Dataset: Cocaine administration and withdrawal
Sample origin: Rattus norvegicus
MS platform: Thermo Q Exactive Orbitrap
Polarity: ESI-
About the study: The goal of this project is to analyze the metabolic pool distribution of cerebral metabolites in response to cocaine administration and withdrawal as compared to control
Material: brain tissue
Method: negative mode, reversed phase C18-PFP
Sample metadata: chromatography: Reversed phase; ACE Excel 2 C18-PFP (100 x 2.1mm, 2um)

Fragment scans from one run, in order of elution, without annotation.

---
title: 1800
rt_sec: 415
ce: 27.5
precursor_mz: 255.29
mz: [236.95,255.16,210.94,246.13,236.08,247.00,225.75,237.94,193.05,113.24,238.97,181.82]
abundance: [100,38,17,15,13,11,8,7,5,3,3,2]

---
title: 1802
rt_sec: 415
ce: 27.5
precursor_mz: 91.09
mz: [91.11,70.82,58.93,88.98]
abundance: [100,6,5,4]

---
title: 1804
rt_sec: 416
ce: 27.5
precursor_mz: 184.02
mz: [165.01,138.93,88.96,123.05,166.28,141.13,150.95,63.88,139.97,154.91,168.08,153.12,69.03,96.79,110.86,101.13,72.99,111.94,141.87,120.85,125.01,112.84,167.19,82.91,94.94]
abundance: [100,94,54,27,25,23,22,21,17,17,11,11,11,8,7,6,5,5,4,4,4,4,4,4,2]

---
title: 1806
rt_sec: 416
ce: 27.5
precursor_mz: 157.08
mz: [157.06,139.01,113.07,100.95,112.09,99.11,127.85,83.12,126.84]
abundance: [100,6,5,3,2,2,1,1,1]

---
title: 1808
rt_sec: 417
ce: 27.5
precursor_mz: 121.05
mz: [121.00,76.90]
abundance: [100,5]

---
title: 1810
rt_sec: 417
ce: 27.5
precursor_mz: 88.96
mz: [88.99,58.96]
abundance: [100,1]

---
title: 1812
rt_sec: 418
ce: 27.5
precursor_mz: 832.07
mz: [737.58,799.94,792.30,761.23,815.99,812.75]
abundance: [100,95,76,49,19,10]

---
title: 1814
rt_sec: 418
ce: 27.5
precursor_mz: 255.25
mz: [236.96,255.21,246.11,235.86,246.97,238.28,245.12,210.59,136.87,134.90,211.48,209.52,223.02,239.20]
abundance: [100,43,20,15,13,13,8,7,4,4,4,3,3,3]

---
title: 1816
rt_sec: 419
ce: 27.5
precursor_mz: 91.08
mz: [90.95,70.93,59.02,88.98]
abundance: [100,6,6,4]

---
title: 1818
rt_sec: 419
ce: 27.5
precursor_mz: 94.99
mz: [94.85,94.08]
abundance: [100,7]

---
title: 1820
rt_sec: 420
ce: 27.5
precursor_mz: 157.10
mz: [157.03,139.08,113.03,111.03,114.02,138.39,100.79,83.87,128.92,127.98,112.06]
abundance: [100,7,5,4,3,2,1,1,1,1,1]

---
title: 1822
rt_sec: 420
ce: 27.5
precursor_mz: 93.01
mz: [92.93]
abundance: [100]
